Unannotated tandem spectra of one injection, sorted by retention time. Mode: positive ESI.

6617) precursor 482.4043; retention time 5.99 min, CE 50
strong (>30%): 89.0597 133.0856 144.8561 182.7811 282.8438 443.1174

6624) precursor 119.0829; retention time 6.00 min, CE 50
strong (>30%): 58.0650 59.0685 59.0729 60.0762
medium (5-30%): 60.0704

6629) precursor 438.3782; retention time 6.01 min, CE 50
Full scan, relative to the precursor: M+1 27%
strong (>30%): 54.4883 60.7444 61.4555 72.3538 88.9336 125.2695

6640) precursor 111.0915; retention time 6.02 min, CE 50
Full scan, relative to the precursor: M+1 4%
strong (>30%): 111.0916
medium (5-30%): 70.0650

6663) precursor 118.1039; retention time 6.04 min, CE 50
strong (>30%): 58.0650 59.0728

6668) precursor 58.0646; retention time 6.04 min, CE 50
strong (>30%): 43.0178
weak (<5%): 42.0337

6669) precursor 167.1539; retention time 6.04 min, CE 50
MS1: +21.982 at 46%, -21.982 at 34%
strong (>30%): 84.9597 167.1542
medium (5-30%): 43.8241 47.3889 52.5377 58.2620 128.1489

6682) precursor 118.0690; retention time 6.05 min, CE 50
strong (>30%): 58.0651 59.0729

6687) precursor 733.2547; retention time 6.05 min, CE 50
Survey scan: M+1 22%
strong (>30%): 497.1392 498.1499 557.1630 616.1754
medium (5-30%): 202.8863 259.9067 432.9372

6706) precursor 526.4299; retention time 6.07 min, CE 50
strong (>30%): 89.0595 133.0859 150.9011 163.0950 165.0701 421.7009

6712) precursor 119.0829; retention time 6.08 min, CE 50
strong (>30%): 58.0650 59.0685 59.0729 60.0762
medium (5-30%): 60.0704

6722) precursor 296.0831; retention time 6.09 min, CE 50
strong (>30%): 57.9580 103.9813 118.0852 179.0049 256.2260 265.1580

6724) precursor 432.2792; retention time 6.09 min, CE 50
strong (>30%): 61.0975 65.8871 89.0599 90.5695 191.5720 386.9512

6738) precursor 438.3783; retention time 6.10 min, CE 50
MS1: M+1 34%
strong (>30%): 65.4213 78.7326 89.0596 159.3499 165.4142 180.5494 286.3134 405.7865

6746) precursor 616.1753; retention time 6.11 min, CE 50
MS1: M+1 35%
strong (>30%): 497.1413 498.1495 557.1625 616.1757
medium (5-30%): 468.1013 482.1177 483.1302 498.2380
weak (<5%): 430.0994 469.1145

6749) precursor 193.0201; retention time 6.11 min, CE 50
strong (>30%): 193.0204
medium (5-30%): 104.9680 119.9916 142.9815

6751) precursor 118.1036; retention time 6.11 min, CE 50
strong (>30%): 58.0650 59.0729

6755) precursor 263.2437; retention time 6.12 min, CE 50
strong (>30%): 60.4012 76.6992 96.6925 120.7250 153.1882 169.2518

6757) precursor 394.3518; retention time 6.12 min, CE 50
strong (>30%): 75.0311 134.0172 194.8796 216.9175 353.7463 387.6834

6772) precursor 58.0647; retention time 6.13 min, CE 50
strong (>30%): 43.0178 43.0290
weak (<5%): 42.0337

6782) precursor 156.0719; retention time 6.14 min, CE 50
strong (>30%): 60.0565 63.0173 109.0633 138.0484
medium (5-30%): 74.0964 77.0274 78.0673 91.0397 107.0656 112.0524 156.0718
weak (<5%): 111.0916

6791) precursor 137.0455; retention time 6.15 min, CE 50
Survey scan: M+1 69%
strong (>30%): 137.0457
medium (5-30%): 42.2424 43.4002 45.5554 53.6337 94.8344 110.0352

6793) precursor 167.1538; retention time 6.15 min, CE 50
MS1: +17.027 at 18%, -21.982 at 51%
strong (>30%): 84.9602 167.1547
medium (5-30%): 56.0495 96.8846 159.8323

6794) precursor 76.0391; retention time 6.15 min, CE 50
strong (>30%): 76.0757

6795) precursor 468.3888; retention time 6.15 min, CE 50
strong (>30%): 64.9038 89.0596 206.0718 234.0283

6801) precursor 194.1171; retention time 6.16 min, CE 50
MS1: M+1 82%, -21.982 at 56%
strong (>30%): 58.0652 135.0439 194.1171
medium (5-30%): 107.0492 185.1005

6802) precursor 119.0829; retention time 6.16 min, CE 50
strong (>30%): 58.0651 59.0685 59.0729 60.0762

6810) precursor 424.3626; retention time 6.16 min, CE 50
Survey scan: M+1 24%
strong (>30%): 57.5599 70.4315 160.4682 233.5254

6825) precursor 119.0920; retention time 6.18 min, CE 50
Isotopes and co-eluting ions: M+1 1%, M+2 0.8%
strong (>30%): 119.0898
medium (5-30%): 58.0650 59.0685 59.0729 60.0762

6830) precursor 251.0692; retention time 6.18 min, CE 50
strong (>30%): 59.0492 152.0381 179.0492 180.0332 251.0709

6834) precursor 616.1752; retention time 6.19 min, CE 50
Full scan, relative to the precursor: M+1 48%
strong (>30%): 497.1418 498.1488 557.1626 616.1758
medium (5-30%): 468.1025 482.1198 483.1262
weak (<5%): 95.1086 103.1041 111.0752 120.0575 192.9055 200.1216 380.9021 496.1362 511.0678 563.5821

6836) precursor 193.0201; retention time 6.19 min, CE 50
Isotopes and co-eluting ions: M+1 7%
strong (>30%): 193.0200
medium (5-30%): 48.8984 104.9682 119.9917

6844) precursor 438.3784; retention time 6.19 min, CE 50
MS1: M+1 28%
strong (>30%): 64.9415 67.9003 79.0404 110.9097 417.0920

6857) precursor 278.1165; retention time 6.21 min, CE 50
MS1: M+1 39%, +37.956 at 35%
strong (>30%): 84.0582 167.3291

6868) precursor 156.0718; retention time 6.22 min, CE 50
strong (>30%): 60.0565 63.0173 109.0632
medium (5-30%): 77.0273 78.0670 91.0395 107.0653 138.0485 156.0726
weak (<5%): 89.0546 111.0913

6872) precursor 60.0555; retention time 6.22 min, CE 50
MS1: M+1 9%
strong (>30%): 60.0555
medium (5-30%): 43.0178 43.0290
weak (<5%): 42.0338

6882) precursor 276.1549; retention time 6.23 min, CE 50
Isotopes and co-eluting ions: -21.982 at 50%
strong (>30%): 59.5000 60.0806 94.3967 165.7238

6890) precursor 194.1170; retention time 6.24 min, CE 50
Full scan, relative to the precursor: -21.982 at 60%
strong (>30%): 135.0439 194.1178
medium (5-30%): 58.0651 107.0492

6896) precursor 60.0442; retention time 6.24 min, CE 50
strong (>30%): 43.0178 43.0290 60.0443
weak (<5%): 42.0337

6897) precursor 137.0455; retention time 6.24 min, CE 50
strong (>30%): 137.0456
medium (5-30%): 65.8978 69.9353 76.8867 110.0357

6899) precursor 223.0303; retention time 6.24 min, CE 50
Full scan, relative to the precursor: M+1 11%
strong (>30%): 119.9908 163.0098 223.0308
medium (5-30%): 50.0264

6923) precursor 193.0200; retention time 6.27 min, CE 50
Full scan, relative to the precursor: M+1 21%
strong (>30%): 193.0205
medium (5-30%): 43.9739 43.9876 88.1089 104.9681 119.9916 121.0003

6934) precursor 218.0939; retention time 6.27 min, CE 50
strong (>30%): 85.0285 154.1230 218.0928
medium (5-30%): 59.9338

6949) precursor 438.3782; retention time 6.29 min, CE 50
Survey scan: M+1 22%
strong (>30%): 89.0601 99.9404 249.1022 290.2679

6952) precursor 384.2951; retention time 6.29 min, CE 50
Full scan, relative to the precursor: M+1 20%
strong (>30%): 58.0298 136.0642 304.7042

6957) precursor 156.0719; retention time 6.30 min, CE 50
strong (>30%): 60.0565 63.0173 109.0632 138.0484
medium (5-30%): 77.0274 91.0399 107.0651 156.0726
weak (<5%): 78.0670

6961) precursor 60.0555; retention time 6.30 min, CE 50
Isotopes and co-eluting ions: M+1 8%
strong (>30%): 60.0555
medium (5-30%): 43.0178 43.0290
weak (<5%): 42.0338

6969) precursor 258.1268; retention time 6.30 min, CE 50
strong (>30%): 69.9755 74.9688 141.0475 199.0726

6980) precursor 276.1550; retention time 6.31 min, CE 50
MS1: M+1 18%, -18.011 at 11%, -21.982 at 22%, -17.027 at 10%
strong (>30%): 60.0810 84.8877 128.0344 139.8327

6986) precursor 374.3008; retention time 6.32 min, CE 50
strong (>30%): 60.0564 113.4496

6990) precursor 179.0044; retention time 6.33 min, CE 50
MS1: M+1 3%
strong (>30%): 119.9913 179.0047
medium (5-30%): 104.9680 136.9941

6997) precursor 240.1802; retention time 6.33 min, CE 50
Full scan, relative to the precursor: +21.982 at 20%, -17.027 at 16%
strong (>30%): 50.0600 51.6905 87.4320

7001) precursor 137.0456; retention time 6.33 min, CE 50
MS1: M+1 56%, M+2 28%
strong (>30%): 137.0456
medium (5-30%): 65.9887 73.0629 119.0342

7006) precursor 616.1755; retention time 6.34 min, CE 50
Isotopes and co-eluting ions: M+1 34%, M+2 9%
strong (>30%): 497.1404 498.1489 557.1625 616.1756
medium (5-30%): 468.1042 483.1295
weak (<5%): 91.9245 153.9228 481.1112 482.1188 496.1361

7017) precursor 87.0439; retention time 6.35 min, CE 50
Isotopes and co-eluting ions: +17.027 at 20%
strong (>30%): 43.0177 45.0335 87.0440
medium (5-30%): 70.0649

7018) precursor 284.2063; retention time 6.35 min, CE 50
strong (>30%): 116.5423 239.3681

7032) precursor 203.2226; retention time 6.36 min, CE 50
strong (>30%): 53.7184 58.0650 87.2907 112.1121

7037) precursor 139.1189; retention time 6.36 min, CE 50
strong (>30%): 139.1229
medium (5-30%): 92.1099 95.0686 98.0965 111.0921 121.0399
weak (<5%): 96.8903 130.0965

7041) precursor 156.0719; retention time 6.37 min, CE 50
strong (>30%): 60.0565 63.0174 109.0631
medium (5-30%): 91.0396 138.0490 156.0730

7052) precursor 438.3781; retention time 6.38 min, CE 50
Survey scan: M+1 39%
strong (>30%): 67.6297 89.0596 114.0861 174.4874

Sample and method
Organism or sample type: Homo sapiens (uninfected)
Instrument: Thermo Orbitrap Exploris 240
Sample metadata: health: uninfected; treatment: vehicle (DMSO); time: 12 h; material: red blood cells; chromatography: HILIC; Atlantis Premier BEH Z-HILIC (100 x 2.1mm, 1.7um)
Dataset: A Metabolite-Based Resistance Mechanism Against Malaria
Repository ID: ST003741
